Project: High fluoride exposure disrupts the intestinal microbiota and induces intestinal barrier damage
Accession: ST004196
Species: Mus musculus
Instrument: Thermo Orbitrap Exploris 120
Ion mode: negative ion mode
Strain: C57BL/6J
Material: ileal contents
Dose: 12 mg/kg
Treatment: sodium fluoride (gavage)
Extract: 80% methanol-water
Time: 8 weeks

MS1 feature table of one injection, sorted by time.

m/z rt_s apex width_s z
460.2728 230 6.3e5 3 -
410.1666 230 6.0e5 3 1
934.9462 230 5.5e5 2 2
389.2169 230 4.9e5 2 -
344.6536 230 4.2e5 3 -
896.9394 230 4.0e5 3 -
317.1140 230 1.3e6 3 1
544.2569 230 8.9e5 14 -
259.1180 230 7.1e5 2 -
359.2063 230 6.3e5 5 -
165.0553 230 6.2e5 2 -
431.9494 230 3.9e5 2 -
821.8068 230 3.8e5 1 -
352.1244 230 3.6e5 3 -
236.0922 230 2.6e6 2 1
545.2593 230 1.2e6 3 2
648.2990 230 6.7e5 3 2
433.9464 230 4.4e5 3 -
289.1649 230 4.0e5 2 -
380.1737 231 2.3e6 4 1
485.1654 231 2.0e6 2 1
662.2955 231 1.2e6 2 2
248.0922 231 4.6e5 2 -
588.2107 231 3.9e5 3 -
838.3883 231 3.4e5 3 -
607.1289 231 1.0e6 3 1
287.1493 231 9.9e5 2 1
447.1285 231 9.6e5 3 1
385.1430 231 6.2e5 3 -
629.2653 231 5.1e5 2 -
782.3348 231 4.6e5 2 2
447.0919 231 2.0e6 2 1
815.3895 231 6.9e5 3 1
480.1141 231 6.4e5 2 -
171.0658 231 5.7e5 3 -
918.3933 231 5.0e5 2 -
231.9311 231 3.9e5 23 -
383.2065 231 3.9e5 6 -
930.3928 231 9.1e5 2 1
453.0941 231 8.6e5 3 -
